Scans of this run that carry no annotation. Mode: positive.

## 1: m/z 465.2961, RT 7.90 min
strong (>30%): 357.2389 465.2948
medium (5-30%): 358.2402 463.3338
weak (<5%): 125.0709 129.0973 134.1085 137.0965 140.0757 145.1031 243.1317 244.2632 258.2157 259.1658 359.2453 375.2453 398.3000 432.2999 436.3185 445.2819 448.1850 463.2806

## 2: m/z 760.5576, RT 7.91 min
strong (>30%): 138.0947 184.0753 272.2588
medium (5-30%): 126.0957 156.1053 185.0785 245.2256 254.2474 257.2272 273.2219 273.2614 274.2529 275.2378 278.2488 290.2479 291.2456 292.2606 308.2589 436.3410 528.4738 546.4874 580.4931

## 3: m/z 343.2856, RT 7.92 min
strong (>30%): 184.0760 208.2065
medium (5-30%): 125.0038 206.1923 209.2104 340.3947 341.2708 341.3947
weak (<5%): 98.9890 123.1198 162.1382 173.1544 180.1728 185.0811 189.1370 207.1937 236.2259 245.2235 302.2160 312.3070 312.3339 313.3282

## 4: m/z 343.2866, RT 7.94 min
strong (>30%): 184.0748 208.2072
medium (5-30%): 125.0071 206.1914 209.2124 340.3896 341.2653 341.3964
weak (<5%): 95.0920 98.9960 121.0967 170.1577 184.0375 185.0763 186.0883 201.1629 223.1229 239.1251 245.2220 246.1490 312.3201

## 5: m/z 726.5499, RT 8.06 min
strong (>30%): 184.0751 274.2526
medium (5-30%): 145.1049 159.1206 193.1959 245.2260 257.2272 272.2567 275.2386 292.2626 528.4776 542.4901 546.4891 587.5389
weak (<5%): 119.0900 131.0889 185.0770 231.2144 246.2289 258.2303 262.2571 276.2407

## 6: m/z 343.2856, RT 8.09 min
strong (>30%): 184.0739 208.2077 341.2618
medium (5-30%): 104.1111 125.0019 185.0790 206.1917 207.1894 209.2099 284.2951 340.3916 341.3956
weak (<5%): 95.0927 98.9892 129.0721 149.0640 180.1824 186.0712 189.1612 206.1617 236.8768 246.1399

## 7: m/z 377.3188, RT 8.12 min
strong (>30%): 157.1039 159.1194 377.3186
medium (5-30%): 107.0906 142.0803 149.1355 158.1076 171.1193 183.1181 197.1335 251.1789 253.1951
weak (<5%): 160.1227 185.1343 195.1175 209.1347 211.1487 223.1492 237.1654 249.1644 252.1869 375.3055

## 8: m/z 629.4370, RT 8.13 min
strong (>30%): 207.1006 317.2079 501.3162 541.3519
medium (5-30%): 233.1163 247.1298 261.1490 305.1380 318.2127 333.2010 335.2188 336.2256 375.2136 389.2270 429.2534 500.3423 502.3190 542.3493 543.3556 545.3841 611.4304 627.4186

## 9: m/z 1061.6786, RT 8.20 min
strong (>30%): 973.5879 1061.6785
medium (5-30%): 333.2023 571.3582 587.3587 589.3376 603.3514 615.3510 629.3708 715.4368 731.4719 733.4523 739.4669 741.4533 749.4437 755.4685 813.4778 867.5684 901.5652 902.5703 974.5938 975.6046

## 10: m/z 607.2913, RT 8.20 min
strong (>30%): 547.2692 607.2903
medium (5-30%): 169.0500 177.0584 267.2693 351.2487 393.3021 463.3386 489.3497 519.3655 520.3738 548.2702 589.4442
weak (<5%): 323.3356 435.3408 460.2234 461.2323 462.2378 473.3592 549.2720 590.4477 605.4333

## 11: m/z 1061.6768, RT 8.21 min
strong (>30%): 973.5930 1061.6803
medium (5-30%): 335.2164 405.2234 571.3495 587.3552 589.3365 603.3510 629.3676 643.3784 715.4418 731.4684 733.4471 741.4512 755.4730 813.4809 867.5602 901.5705 902.5720 933.5551 934.5706 974.5886

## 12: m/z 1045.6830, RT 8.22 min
strong (>30%): 957.5911 1045.6827
medium (5-30%): 333.2004 557.3410 683.4457 701.4579 715.4663 755.4668 771.4984 773.4746 797.4992 811.4953 867.5647 881.5790 883.5730 885.5703 886.5697 899.5864 917.5784 958.5991 959.6031 1043.6724

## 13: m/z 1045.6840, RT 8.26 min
strong (>30%): 536.6129 537.3086 957.5923 1045.6807
medium (5-30%): 181.0461 335.2166 351.2145 573.3352 589.3368 629.3694 645.3628 739.4769 741.4648 755.4716 883.5771 885.5690 901.5636 917.5603 955.5662 958.5939 1043.6724 1043.6971

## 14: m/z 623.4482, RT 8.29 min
strong (>30%): 477.9887 540.0054 558.0179
medium (5-30%): 289.9426 331.9509 351.2507 351.9608 373.9613 393.9694 413.9741 415.9699 455.9859 457.9805 461.3559 463.3379 464.3452 475.9909 477.3549 541.0092 589.4431 620.7044 621.7137

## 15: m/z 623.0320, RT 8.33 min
strong (>30%): 477.9894 540.0065 558.0170 623.0342
medium (5-30%): 289.9434 290.9263 331.9532 351.9590 393.9699 413.9777 415.9709 455.9876 457.9834 463.3380 475.9940 541.0085 620.7054
weak (<5%): 269.9388 329.9577 333.9516 478.9875 494.0061

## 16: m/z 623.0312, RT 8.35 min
strong (>30%): 477.9895 540.0054 558.0159 623.0314
medium (5-30%): 289.9426 331.9528 351.9598 353.9558 393.9693 413.9737 415.9715 455.9876 475.9937 478.9883 541.0083 620.7110
weak (<5%): 309.9497 329.9581 333.9542 373.9680 395.9684 457.9847

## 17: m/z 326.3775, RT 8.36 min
strong (>30%): 284.2951 326.3750
medium (5-30%): 285.2983
weak (<5%): 158.1533 186.1840 229.2369 241.1085 275.2596 324.3200

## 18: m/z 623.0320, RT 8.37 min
strong (>30%): 477.9877 540.0058 558.0179 623.0317
medium (5-30%): 287.9493 289.9447 331.9529 351.9588 373.9609 393.9699 413.9751 415.9756 455.9877 475.9941 541.0080 620.7037
weak (<5%): 125.9956 333.9482 457.9849 476.9970 478.9875 559.0146

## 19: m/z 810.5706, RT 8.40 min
strong (>30%): 184.0743 201.0388 203.0536 313.1255 348.2863 418.3278 432.3427 810.5721
medium (5-30%): 185.0457 202.0457 208.0011 295.1162 312.1178 349.2919 419.3275 433.3438 582.3584 610.3946 611.3973 640.4044 641.4078 792.5591

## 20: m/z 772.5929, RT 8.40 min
strong (>30%): 184.0754 300.2890
medium (5-30%): 98.0640 119.0887 131.0884 138.0944 155.1456 185.0760 247.2442 257.2273 274.2506 275.2388 276.2369 280.2630 282.2772 290.2468 292.2630 293.2642 301.2904 574.5174 575.5252 592.5306

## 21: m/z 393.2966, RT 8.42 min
strong (>30%): 149.0262
medium (5-30%): 150.0296 393.2969
weak (<5%): 121.0335 151.0302 167.0376 281.1721

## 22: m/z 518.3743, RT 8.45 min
strong (>30%): 305.1301 361.1923 417.2542
medium (5-30%): 249.0678 306.1320 362.1955 418.2567 473.3173
weak (<5%): 363.1996 419.2609 474.3220

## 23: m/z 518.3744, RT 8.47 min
strong (>30%): 305.1294 361.1925
medium (5-30%): 249.0671 306.1329 362.1942 417.2532 418.2568 473.3167
weak (<5%): 121.1033 173.0369 229.0967 250.0684 270.3146 275.2779 363.2005 417.3440 474.3175 481.3243

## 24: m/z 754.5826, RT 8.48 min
strong (>30%): 184.0744 245.2264 257.2277 274.2532 275.2375
medium (5-30%): 119.0898 131.0895 133.1037 145.1037 159.1212 191.1798 193.1960 231.2105 246.2307 258.2303 276.2403 292.2629 300.2892 380.3184 556.5062 574.5191 575.5210

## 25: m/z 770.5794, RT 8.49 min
strong (>30%): 138.0944 184.0752 290.2471
medium (5-30%): 126.0953 156.1045 245.2248 255.2082 261.2229 272.2383 273.2208 276.2660 282.2794 291.2450 300.2869 308.2601 402.3340 420.3469 421.3519 438.3555 572.5021 590.5147 591.5155

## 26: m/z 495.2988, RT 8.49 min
strong (>30%): 495.2971
medium (5-30%): 311.2221 455.3462
weak (<5%): 95.0609 125.0635 137.0615 138.1356 145.1093 152.1570 153.1235 184.0748 228.2675 240.2651 270.3159 280.2316 284.3281 296.3326 298.3040 479.3337 492.5558 493.3233 493.5192

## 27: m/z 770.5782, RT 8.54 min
strong (>30%): 138.0938 184.0747 290.2467
medium (5-30%): 156.1042 185.0783 195.1809 245.2265 255.2115 262.2495 272.2393 273.2193 282.2789 291.2444 300.2893 308.2580 377.1855 402.3316 420.3459 421.3508 438.3529 572.5013 590.5135

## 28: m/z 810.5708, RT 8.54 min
strong (>30%): 184.0755 666.4190 667.4188
medium (5-30%): 208.0003 348.2856 384.1640 668.4266 792.5543 810.5756
weak (<5%): 146.9839 185.0803 311.2248 340.3952 341.3073 486.3504 532.3679 625.5199 626.3840 640.4052 679.4531 778.5392 793.5595

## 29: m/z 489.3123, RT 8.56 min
strong (>30%): 265.0633 321.1258 377.1866
medium (5-30%): 147.1195 159.1229 175.0795 189.0336 266.0628 322.1274 378.1920 433.2536 487.3644 487.4171
weak (<5%): 95.0565 95.0894 105.0656 177.1276 177.1651 184.0744 311.2495 442.3930 455.3370

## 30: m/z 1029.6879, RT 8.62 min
strong (>30%): 853.5071 941.6036 942.6102 1029.6879
medium (5-30%): 265.1427 333.2008 335.2196 431.2397 517.3527 571.3660 627.3848 629.3722 643.3864 655.3884 739.4818 755.4672 781.4881 795.5015 854.5105 923.5881 924.5917 943.6160

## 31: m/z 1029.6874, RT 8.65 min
strong (>30%): 853.5133 941.5978 942.6043 1029.6898
medium (5-30%): 317.2092 333.2033 335.2187 557.3499 597.3818 629.3704 739.4753 755.4792 757.4787 763.4719 769.4858 781.4872 782.4929 795.4971 796.5031 854.5124 923.5919 943.6004

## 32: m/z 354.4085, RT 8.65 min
strong (>30%): 354.4084
medium (5-30%): 312.3249
weak (<5%): 184.0771 206.1941 208.2062 313.3304 352.3705

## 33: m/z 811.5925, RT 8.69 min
strong (>30%): 184.0736 389.1758 571.3799 723.5022 724.5049 811.5900
medium (5-30%): 207.9990 241.1034 285.1310 329.1565 367.2789 373.1794 411.3044 455.3310 499.3610 572.3845 585.3918 599.4130 627.4438 682.4945 793.5778 794.5798

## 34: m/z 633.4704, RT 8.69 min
strong (>30%): 507.3680 633.4680
medium (5-30%): 207.0994 213.0744 279.2288 337.1584 337.2027 395.2771 396.2730 409.2943 425.2955 437.3183 505.3853 508.3723 547.3937 548.3941 587.4297 588.4230 589.4340 615.4603 616.4556 631.4434

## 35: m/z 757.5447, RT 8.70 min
strong (>30%): 184.0745 757.5455
weak (<5%): 121.1040 137.1361 145.1055 163.1494 177.1174 185.0787 199.1705 285.2160 286.2171 297.2422 305.2571 313.2719 335.2240 339.2903 340.3946 341.3935 429.3094 613.5576 614.5603 755.5580

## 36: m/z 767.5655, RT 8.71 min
strong (>30%): 184.0745 679.4751 680.4804 767.5674
medium (5-30%): 241.1055 285.1299 323.2566 329.1616 345.1523 367.2785 383.2775 455.3284 527.3555 528.3609 541.3713 555.3896 597.4326 638.4719 651.4780 681.4836 749.5572 750.5626

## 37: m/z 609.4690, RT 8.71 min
strong (>30%): 395.2745 451.3391 535.3965 536.4007 606.6562 607.6585
medium (5-30%): 169.0480 184.0708 213.0761 296.3301 323.2522 351.2475 352.3952 396.2787 437.3270 452.3405 465.3568 507.3647 508.3657 537.3987 591.4623 609.4697

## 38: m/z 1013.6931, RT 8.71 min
strong (>30%): 925.6057 926.6116 1013.6990
medium (5-30%): 317.2098 335.2189 683.4667 701.4550 741.4904 753.4886 765.4981 767.4985 781.4857 796.5103 797.4862 813.5143 835.5718 837.5164 853.5839 867.5898 885.5667 907.5999 927.6060

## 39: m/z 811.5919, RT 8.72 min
strong (>30%): 184.0756 683.4705 684.4716 811.5904
medium (5-30%): 185.0760 207.9996 285.1268 329.1569 367.2805 389.1801 571.3857 625.5237 685.4694 723.5023 724.5021 793.5779 794.5676
weak (<5%): 161.1318 228.0977 411.2999 585.3990 808.5886

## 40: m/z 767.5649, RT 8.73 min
strong (>30%): 184.0751 345.1514 679.4754 767.5615
medium (5-30%): 241.1057 301.1262 323.2534 329.1559 339.2491 346.1536 367.2851 455.3320 527.3567 528.3598 541.3693 555.3834 583.4122 638.4701 639.4413 680.4767 749.5585 750.5635

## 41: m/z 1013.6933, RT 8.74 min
strong (>30%): 685.4674 701.4606 925.6018 926.6105 1013.6893
medium (5-30%): 333.2044 335.2173 557.3400 629.3689 669.3957 683.4532 715.4780 739.4920 741.4821 755.4803 781.4890 835.5729 853.5845 854.5859 867.6010 885.5714 927.6039

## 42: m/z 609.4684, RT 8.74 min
strong (>30%): 213.0742 351.2508 395.2755 451.3396 507.3640 508.3677 535.4014 606.6567 607.6580
medium (5-30%): 169.0522 197.0788 279.2294 296.3298 396.2803 423.3613 452.3420 465.3554 489.3519 536.4006 591.4617 607.4477 609.4677

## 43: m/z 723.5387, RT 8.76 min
strong (>30%): 301.1251 483.3305 635.4501 636.4514 723.5398
medium (5-30%): 197.0811 198.0873 228.0981 285.1303 302.1289 323.2554 339.2511 367.2827 411.3069 497.3450 511.3626 539.3907 553.4072 594.4426 637.4565 705.5313 706.5314

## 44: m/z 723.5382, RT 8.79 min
strong (>30%): 595.4191 596.4199 635.4488
medium (5-30%): 197.0811 301.1249 323.2535 339.2482 367.2794 411.3045 483.3293 497.3466 525.3759 597.4283 636.4541 705.5269 723.5389
weak (<5%): 198.0839 285.1318 339.2895 553.4001 583.4202 706.5274

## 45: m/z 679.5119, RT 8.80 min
strong (>30%): 257.0998 439.3024 591.4222 592.4263 679.5114
medium (5-30%): 169.0492 197.0796 198.0874 323.2547 367.2811 440.3060 453.3174 467.3327 481.3488 495.3642 509.3819 539.3895 550.4189 563.4266 593.4318 661.5011 662.5037

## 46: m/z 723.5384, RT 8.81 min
strong (>30%): 595.4174
medium (5-30%): 301.1252 596.4212 597.4246 635.4480 723.5405
weak (<5%): 198.0909 228.0986 241.1012 257.1020 279.2317 323.2501 337.2700 339.2909 365.1925 411.3114 483.3325 525.3766 583.4192 636.4482 705.5234 706.5234

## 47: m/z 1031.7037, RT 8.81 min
strong (>30%): 943.6147 944.6151 1031.7043
medium (5-30%): 335.2161 445.2549 475.2631 557.3397 571.3641 629.3663 699.4725 715.4433 741.4721 755.4661 783.5032 811.5701 813.4763 813.5878 871.5915 901.5654 925.6028 945.6163 1029.7080

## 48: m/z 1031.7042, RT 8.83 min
strong (>30%): 943.6146 944.6153 1031.7026
medium (5-30%): 335.2182 389.2259 587.3511 589.3416 629.3666 643.3793 683.4474 701.4647 703.4745 717.4597 741.4610 755.4734 756.4780 783.4922 813.4803 853.5860 871.5999 925.5887 945.6153

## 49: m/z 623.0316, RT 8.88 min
strong (>30%): 477.9897 540.0059 558.0158 623.0324
medium (5-30%): 269.9369 289.9439 331.9543 351.9579 393.9713 395.9660 413.9748 415.9741 455.9867 457.9822 475.9955 503.3708 541.0078 559.0195 619.4886 620.4883 620.7045
weak (<5%): 287.9479

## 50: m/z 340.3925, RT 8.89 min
strong (>30%): 340.3925
medium (5-30%): 102.0966
weak (<5%): 100.0813 116.1120 158.1545 172.1738 186.1869 200.1954 214.2218 228.2348 242.2482 284.2958 298.3039 338.3396

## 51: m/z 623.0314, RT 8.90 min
strong (>30%): 477.9871 540.0045 558.0152 619.4886 620.4954 623.0310
medium (5-30%): 289.9430 331.9533 351.9583 393.9708 413.9756 415.9698 455.9872 475.9932 541.0065 620.7051 621.4974
weak (<5%): 287.9478 290.9285 395.9638 457.9778 478.9900

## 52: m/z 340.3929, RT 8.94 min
strong (>30%): 340.3919
weak (<5%): 102.1009 116.1117 130.1237 298.3444 338.3378

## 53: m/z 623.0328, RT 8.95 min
strong (>30%): 477.9898 540.0056 558.0150 619.4900 620.4927 623.0327
medium (5-30%): 287.9456 289.9431 329.9571 331.9540 351.9612 393.9702 413.9746 415.9719 423.3616 455.9886 475.9932 507.3643 541.0059 620.7059 621.4947
weak (<5%): 333.9543

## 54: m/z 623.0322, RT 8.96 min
strong (>30%): 477.9887 540.0057 620.4934 623.0316
medium (5-30%): 287.9479 289.9462 331.9552 351.9578 393.9695 413.9759 415.9721 455.9881 457.9828 475.9944 507.3654 541.0061 558.0185 619.4901 620.7061 621.4962
weak (<5%): 269.9360 353.9549

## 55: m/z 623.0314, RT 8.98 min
strong (>30%): 477.9894 540.0045 558.0169 623.0326
medium (5-30%): 289.9430 331.9544 351.9584 353.9509 393.9680 413.9755 415.9723 455.9871 457.9838 475.9925 493.3501 541.0099 619.4896 620.4910 620.7058
weak (<5%): 291.9373 333.9507 621.4935

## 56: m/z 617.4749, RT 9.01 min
strong (>30%): 617.4749
weak (<5%): 207.1007 208.1021 277.2129 291.9410 319.2265 337.2336 351.9640 393.9686 413.9772 415.9702 449.2809 457.9840 476.0034 477.9835 487.3297 540.0048 558.0130 615.4667

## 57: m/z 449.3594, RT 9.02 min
strong (>30%): 449.3587
medium (5-30%): 109.0727 284.3269
weak (<5%): 122.1093 125.1206 166.1223 213.1927 215.1090 227.0235 256.3058 418.3572 447.2730 447.2969

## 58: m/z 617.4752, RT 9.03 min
strong (>30%): 617.4752
weak (<5%): 151.1131 207.1001 269.9378 351.9576 413.9689 449.2867 455.9865 475.9937 477.9871 540.0088 558.0082 614.5048 615.4760 615.5031

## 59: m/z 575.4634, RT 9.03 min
strong (>30%): 575.4644
medium (5-30%): 573.4477
weak (<5%): 147.1194 149.0973 270.3151 279.2458 297.2414 298.2463 307.1088 317.2029 326.3774 327.3734 351.2540 363.1704 407.2770 419.2331 463.3355 463.3679 557.4473 572.4346 573.3793

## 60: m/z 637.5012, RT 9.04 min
strong (>30%): 395.2744 535.3957 536.3986
medium (5-30%): 213.0748 323.2535 396.2772 437.3235 451.3340 465.3513 466.3566 507.3695 537.4065 547.3941 619.4914 634.6956 635.4844 637.5044
weak (<5%): 213.1837 277.2187 409.2925 438.3336 493.3861

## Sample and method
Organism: Trachymyrmex septentrionalis
Acquired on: impact
Extract: dichloromethane-methanol 2:1
Treatment: Trichoderma sp. JKS1921
Title: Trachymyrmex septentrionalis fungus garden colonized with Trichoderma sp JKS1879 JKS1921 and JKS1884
